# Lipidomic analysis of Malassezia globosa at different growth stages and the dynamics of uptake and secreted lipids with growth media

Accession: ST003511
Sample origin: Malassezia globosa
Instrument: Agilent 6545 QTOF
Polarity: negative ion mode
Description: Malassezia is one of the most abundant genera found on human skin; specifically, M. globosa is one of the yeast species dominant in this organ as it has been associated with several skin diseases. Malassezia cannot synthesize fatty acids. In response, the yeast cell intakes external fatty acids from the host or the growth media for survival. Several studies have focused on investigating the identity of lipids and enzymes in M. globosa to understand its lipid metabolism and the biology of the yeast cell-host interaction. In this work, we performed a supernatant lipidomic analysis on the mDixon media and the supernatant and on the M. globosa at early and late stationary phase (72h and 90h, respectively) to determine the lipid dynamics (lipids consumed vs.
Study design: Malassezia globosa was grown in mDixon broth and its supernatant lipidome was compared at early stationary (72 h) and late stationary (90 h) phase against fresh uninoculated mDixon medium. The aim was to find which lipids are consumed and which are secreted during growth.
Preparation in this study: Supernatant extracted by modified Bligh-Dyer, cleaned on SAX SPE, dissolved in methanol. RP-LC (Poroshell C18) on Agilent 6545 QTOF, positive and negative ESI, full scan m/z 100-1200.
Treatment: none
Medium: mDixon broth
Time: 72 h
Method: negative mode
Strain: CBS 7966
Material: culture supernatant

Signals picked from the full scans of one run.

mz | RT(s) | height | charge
761.600 | 1363 | 8.4e3 | -
291.051 | 1363 | 4.7e3 | -
297.048 | 1363 | 3.3e3 | -
430.272 | 1363 | 3.0e3 | -
187.004 | 1363 | 4.2e3 | -
658.398 | 1364 | 1.0e4 | -
501.362 | 1364 | 3.4e3 | -
204.001 | 1364 | 3.1e3 | -
529.465 | 1364 | 2.6e3 | 1
204.997 | 1364 | 6.5e3 | -
459.315 | 1366 | 5.9e3 | 1
1676.394 | 1377 | 2.7e3 | 1
103.002 | 1380 | 2.6e3 | -
239.060 | 1383 | 2.7e3 | -
488.313 | 1388 | 1.3e4 | -
486.313 | 1388 | 2.0e4 | -
515.323 | 1393 | 3.6e3 | -
223.029 | 1395 | 4.1e3 | 1
659.401 | 1396 | 2.7e3 | -
105.017 | 1396 | 2.7e3 | -
430.272 | 1396 | 2.6e3 | 1
290.055 | 1396 | 4.9e3 | -
219.049 | 1397 | 9.9e3 | 1
130.017 | 1397 | 4.1e3 | -
218.053 | 1397 | 3.6e3 | -
204.000 | 1397 | 3.3e3 | -
529.464 | 1397 | 2.9e3 | 1
457.300 | 1397 | 1.6e4 | -
291.052 | 1397 | 7.1e3 | -
417.323 | 1397 | 5.4e3 | -
456.304 | 1397 | 4.5e3 | -
165.041 | 1397 | 3.7e3 | -
239.060 | 1397 | 3.7e3 | -
428.272 | 1397 | 2.7e3 | -
761.600 | 1398 | 9.5e3 | 1
459.315 | 1398 | 6.0e3 | -
565.380 | 1398 | 5.4e3 | 1
145.048 | 1398 | 3.3e3 | -
204.997 | 1398 | 6.0e3 | -
458.307 | 1398 | 4.9e3 | -
501.363 | 1398 | 3.7e3 | -
313.079 | 1398 | 3.3e3 | -
191.000 | 1398 | 2.7e3 | -
657.395 | 1398 | 1.9e4 | 1
297.048 | 1398 | 3.1e3 | -
187.004 | 1398 | 2.9e3 | -
233.009 | 1398 | 2.6e3 | -
429.268 | 1399 | 9.9e3 | -
445.318 | 1399 | 4.1e3 | -
458.316 | 1400 | 3.0e3 | -
460.317 | 1401 | 2.9e3 | -
1750.414 | 1406 | 3.5e3 | 1
514.326 | 1418 | 2.7e3 | -
485.317 | 1420 | 2.9e3 | -
658.398 | 1427 | 8.6e3 | -
458.318 | 1427 | 3.4e3 | -
457.300 | 1428 | 1.3e4 | 1
565.380 | 1428 | 4.8e3 | 1
105.017 | 1428 | 3.4e3 | -
290.055 | 1428 | 5.2e3 | -
456.303 | 1428 | 4.7e3 | -
763.602 | 1428 | 3.7e3 | -
529.464 | 1428 | 3.2e3 | 1
115.001 | 1428 | 2.4e3 | -
219.049 | 1429 | 1.0e4 | 1
165.041 | 1429 | 8.6e3 | 1
313.079 | 1429 | 5.4e3 | 1
186.007 | 1429 | 2.8e3 | -
239.060 | 1429 | 8.6e3 | 1
291.051 | 1429 | 8.5e3 | 1
218.053 | 1429 | 6.3e3 | -
223.029 | 1429 | 6.1e3 | -
145.049 | 1429 | 4.7e3 | -
191.001 | 1429 | 3.5e3 | -
187.003 | 1429 | 2.9e3 | -
429.269 | 1430 | 7.9e3 | 1
428.272 | 1430 | 2.6e3 | -
233.009 | 1430 | 2.6e3 | -
761.600 | 1430 | 1.3e4 | 1
204.000 | 1431 | 4.0e3 | -
297.048 | 1432 | 5.2e3 | 1
657.395 | 1432 | 1.7e4 | -
1823.430 | 1432 | 7.7e3 | -
371.067 | 1432 | 3.7e3 | 1
1824.432 | 1432 | 1.4e4 | 1
1941.424 | 1433 | 2.9e3 | 1
415.308 | 1435 | 2.9e3 | -
515.323 | 1445 | 2.7e3 | -
415.316 | 1448 | 2.5e3 | -
371.067 | 1450 | 4.8e3 | -
1897.451 | 1450 | 1.3e4 | 1
145.049 | 1450 | 5.7e3 | -
304.051 | 1450 | 2.9e3 | -
297.048 | 1451 | 8.0e3 | -
529.465 | 1451 | 3.4e3 | 1
219.049 | 1451 | 1.3e4 | 1
218.053 | 1451 | 6.6e3 | -
318.104 | 1451 | 2.4e3 | -
291.052 | 1451 | 1.1e4 | 1
191.001 | 1451 | 5.6e3 | -
144.052 | 1451 | 2.8e3 | -
319.101 | 1451 | 2.7e3 | -
115.002 | 1452 | 3.3e3 | -
1175.779 | 1452 | 3.1e3 | 1
305.048 | 1452 | 3.4e3 | -
429.268 | 1452 | 5.6e3 | -
457.300 | 1453 | 9.9e3 | -
456.303 | 1453 | 3.1e3 | -
658.398 | 1457 | 9.0e3 | -
417.323 | 1457 | 5.5e3 | -
460.317 | 1458 | 3.3e3 | -
527.449 | 1458 | 2.5e3 | -
415.318 | 1458 | 2.4e3 | -
458.314 | 1458 | 4.2e3 | -
659.401 | 1458 | 2.7e3 | -
445.318 | 1459 | 4.1e3 | -
657.395 | 1459 | 2.0e4 | -
459.315 | 1459 | 7.2e3 | -
461.312 | 1460 | 4.2e3 | 1
501.362 | 1460 | 3.9e3 | -
489.315 | 1460 | 2.9e3 | -
485.317 | 1460 | 2.7e3 | -
429.304 | 1460 | 2.4e3 | -
132.868 | 1461 | 2.6e3 | -
415.316 | 1461 | 3.0e3 | -
413.309 | 1461 | 2.6e3 | -
134.865 | 1462 | 2.6e3 | -
1971.468 | 1462 | 9.6e3 | 1
132.923 | 1462 | 2.6e3 | -
487.363 | 1463 | 2.5e3 | -
1976.467 | 1463 | 1.8e4 | 1
473.313 | 1463 | 6.5e3 | -
105.017 | 1464 | 3.5e3 | -
159.008 | 1465 | 5.3e3 | 1
305.048 | 1465 | 4.6e3 | -
304.051 | 1465 | 4.2e3 | -
319.100 | 1465 | 3.4e3 | -
115.002 | 1465 | 3.2e3 | -
1175.779 | 1465 | 3.2e3 | 1
289.058 | 1465 | 2.6e3 | -
218.053 | 1465 | 1.0e4 | -
204.997 | 1465 | 7.5e3 | 1
204.000 | 1465 | 3.9e3 | -
318.104 | 1465 | 3.5e3 | -
144.052 | 1466 | 3.9e3 | -
201.056 | 1466 | 2.7e3 | -
761.600 | 1467 | 1.0e4 | 1
529.465 | 1467 | 3.8e3 | -
415.309 | 1468 | 2.5e3 | -
566.383 | 1469 | 3.0e3 | -
488.313 | 1469 | 7.2e3 | -
415.323 | 1469 | 2.7e3 | -
371.067 | 1470 | 5.7e3 | 1
415.318 | 1470 | 2.5e3 | -
134.894 | 1470 | 2.4e3 | -
486.314 | 1470 | 9.9e3 | -
730.621 | 1470 | 2.4e3 | -
487.310 | 1471 | 2.1e4 | -
474.316 | 1471 | 3.0e3 | -
763.602 | 1472 | 3.9e3 | -
413.309 | 1472 | 2.5e3 | -
115.920 | 1472 | 3.8e3 | -
131.014 | 1474 | 5.3e3 | -
219.049 | 1474 | 1.6e4 | -
145.049 | 1474 | 6.9e3 | -
277.054 | 1474 | 3.4e3 | -
291.051 | 1474 | 1.5e4 | 1
290.055 | 1475 | 1.0e4 | -
218.053 | 1475 | 9.5e3 | -
451.293 | 1475 | 9.2e3 | -
191.001 | 1475 | 5.6e3 | -
304.052 | 1475 | 4.8e3 | -
318.104 | 1475 | 3.5e3 | -
223.029 | 1476 | 1.5e4 | 1
319.100 | 1476 | 2.9e3 | -
240.061 | 1476 | 3.1e3 | -
165.041 | 1476 | 1.0e4 | -
297.048 | 1476 | 9.1e3 | -
298.048 | 1476 | 3.2e3 | -
239.060 | 1477 | 1.3e4 | -
488.314 | 1477 | 4.2e3 | -
415.309 | 1477 | 3.3e3 | -
293.179 | 1478 | 4.5e3 | 1
486.314 | 1479 | 7.7e3 | -
565.380 | 1479 | 7.1e3 | -
314.080 | 1479 | 2.4e3 | -
452.296 | 1480 | 3.5e3 | -
130.996 | 1481 | 1.3e4 | -
319.100 | 1481 | 2.6e3 | -
318.104 | 1482 | 2.8e3 | -
289.059 | 1482 | 2.8e3 | -
130.017 | 1483 | 4.2e3 | -
265.052 | 1483 | 2.8e3 | -
745.612 | 1483 | 6.5e3 | -
453.290 | 1483 | 4.4e3 | -
149.010 | 1483 | 2.5e3 | -
729.618 | 1484 | 4.3e3 | -
459.315 | 1484 | 3.6e3 | -
486.314 | 1485 | 4.6e3 | -
313.079 | 1485 | 7.8e3 | -
144.052 | 1486 | 3.5e3 | -
158.012 | 1487 | 4.5e3 | -
746.615 | 1487 | 3.9e3 | -
488.313 | 1489 | 2.5e3 | -
1033.988 | 1490 | 1.3e5 | -
103.002 | 1492 | 3.3e3 | -
104.997 | 1495 | 2.8e3 | -
205.014 | 1496 | 2.6e3 | -
105.017 | 1502 | 4.5e3 | -
204.056 | 1503 | 3.8e3 | -
130.000 | 1503 | 7.9e3 | -
1034.990 | 1507 | 2.7e4 | -
277.055 | 1509 | 3.9e3 | 1
276.058 | 1509 | 2.4e3 | -
103.057 | 1513 | 2.8e3 | -
205.053 | 1518 | 1.1e4 | -
132.868 | 1536 | 2.8e3 | -
112.986 | 1543 | 1.2e4 | -
1035.992 | 1547 | 4.6e3 | -
248.961 | 1560 | 2.9e3 | -
1033.988 | 1582 | 1.3e5 | -
415.318 | 1608 | 2.4e3 | -
459.315 | 1610 | 4.6e3 | -
445.319 | 1610 | 3.5e3 | 1
132.923 | 1613 | 4.4e3 | -
325.185 | 1614 | 3.7e3 | -
339.201 | 1615 | 2.5e3 | -
755.626 | 1616 | 2.8e3 | 1
487.311 | 1619 | 7.0e4 | 1
311.170 | 1619 | 2.9e3 | -
486.313 | 1620 | 3.3e4 | -
485.317 | 1620 | 4.9e3 | -
489.315 | 1620 | 5.9e3 | -
417.323 | 1623 | 3.2e3 | -
115.921 | 1625 | 5.9e3 | -
462.314 | 1625 | 3.2e3 | -
460.314 | 1625 | 5.9e3 | -
461.311 | 1626 | 9.9e3 | -
531.318 | 1626 | 2.8e3 | -
515.323 | 1627 | 7.4e3 | 1
143.901 | 1627 | 2.6e3 | -
116.928 | 1628 | 2.7e3 | -
514.326 | 1628 | 5.3e3 | -
104.997 | 1629 | 5.4e3 | -
104.001 | 1629 | 3.5e3 | -
103.002 | 1634 | 2.5e3 | -
205.014 | 1635 | 3.8e3 | -
204.017 | 1638 | 3.9e3 | -
149.004 | 1639 | 3.0e3 | -
158.012 | 1639 | 7.0e3 | -
157.015 | 1639 | 2.7e3 | -
175.003 | 1640 | 2.6e3 | -
159.009 | 1641 | 9.6e3 | -
130.017 | 1642 | 4.3e3 | -
161.004 | 1643 | 2.7e3 | -
203.016 | 1643 | 2.9e3 | -
202.019 | 1646 | 3.0e3 | -
131.014 | 1647 | 6.0e3 | -
148.008 | 1651 | 2.4e3 | -
133.009 | 1655 | 5.7e3 | -
177.017 | 1655 | 2.5e3 | -
132.013 | 1662 | 4.5e3 | -
123.902 | 1677 | 4.7e3 | -
167.836 | 1682 | 2.7e3 | -
967.003 | 1703 | 2.0e4 | -
134.008 | 1712 | 3.3e3 | -
1033.988 | 1723 | 8.2e4 | -
135.005 | 1737 | 3.8e3 | -
966.001 | 1803 | 9.3e4 | -
1033.988 | 1804 | 7.6e4 | -
